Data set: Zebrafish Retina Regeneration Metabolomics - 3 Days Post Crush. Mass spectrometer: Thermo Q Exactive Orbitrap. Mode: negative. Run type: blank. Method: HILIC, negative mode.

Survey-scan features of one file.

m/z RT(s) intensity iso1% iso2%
116.928 472 2.4e7 - -
117.928 472 2.7e6 - -
101.023 472 2.7e5 - -
133.013 473 5.9e5 - -
178.972 473 3.5e5 - -
129.055 474 4.0e5 - -
154.947 475 5.1e5 - -
141.016 478 1.5e7 - -
97.040 478 3.3e5 - -
117.928 481 2.6e6 - -
119.034 482 4.2e6 - -
133.013 487 6.6e5 - -
101.023 492 2.7e5 - -
116.928 494 2.3e7 - -
141.016 494 1.5e7 - -
101.023 496 2.9e5 - -
117.928 498 2.7e6 - -
217.003 498 2.5e6 - -
133.013 498 6.7e5 - -
154.947 498 4.3e5 - -
116.928 500 2.3e7 - -
141.016 500 1.5e7 - -
154.062 500 6.7e5 - -
97.040 500 3.4e5 - -
129.055 504 3.7e5 - -
174.955 504 3.3e5 - -
155.001 509 4.7e6 - -
101.023 509 2.7e5 - -
133.013 510 6.4e5 - -
97.040 510 3.8e5 6 -
141.016 513 1.5e7 - -
119.034 513 3.9e6 - -
117.928 517 2.6e6 - -
116.928 521 2.3e7 0 -
155.001 521 4.4e6 - -
174.955 521 3.2e5 - -
174.955 524 2.8e5 - -
141.016 525 1.5e7 - -
217.003 526 2.9e6 - -
141.016 533 1.5e7 - -
155.001 535 4.2e6 - -
232.925 535 2.8e6 - -
117.928 536 2.7e6 - -
129.091 536 3.2e5 - -
141.016 537 1.6e7 - -
174.955 537 2.7e5 - -
101.023 537 2.6e5 - -
155.001 540 4.1e6 - -
133.013 541 6.7e5 - -
117.928 543 2.6e6 - -
97.040 543 4.3e5 - -
129.055 543 3.7e5 - -
101.023 545 2.4e5 - -
116.928 547 2.4e7 - -
117.928 547 2.7e6 - -
217.003 548 3.2e6 - -
201.025 548 5.9e5 12 15
116.928 550 2.4e7 - -
97.040 550 3.8e5 - -
155.001 554 4.1e6 - -
97.040 559 3.7e5 - -
96.969 559 3.4e5 - -
116.928 563 2.4e7 - -
97.040 564 4.2e5 - -
155.001 566 3.9e6 - -
116.928 568 2.5e7 0 -
158.939 568 3.6e6 - -
117.928 568 2.9e6 - -
116.928 570 2.5e7 0 -
141.016 570 1.6e7 - -
119.034 571 4.1e6 - -
338.990 572 3.4e5 - -
158.939 575 3.1e6 - -
97.040 575 4.4e5 - -
155.001 576 3.8e6 - -
101.023 576 2.4e5 - -
141.016 579 1.7e7 - -
234.976 579 4.7e6 - -
109.040 579 3.5e5 - -
104.024 579 2.7e5 - -
217.003 580 4.9e6 - -
133.013 580 5.2e5 - -
141.016 583 1.7e7 - -
116.928 584 2.8e7 - -
234.976 586 4.6e6 - -
116.928 587 2.6e7 - -
217.003 587 5.4e6 - -
119.034 589 4.0e6 - -
104.024 589 2.4e5 - -
299.007 592 6.3e5 9 -
374.993 592 2.6e5 - -
217.003 593 1.1e7 6 1
202.987 594 2.4e5 - -
104.024 595 2.4e5 - -
116.928 596 2.7e7 - -
119.034 596 4.0e6 - -
141.016 599 1.6e7 - -
158.939 599 4.8e6 - -
119.034 604 4.1e6 - -
155.001 604 3.5e6 - -
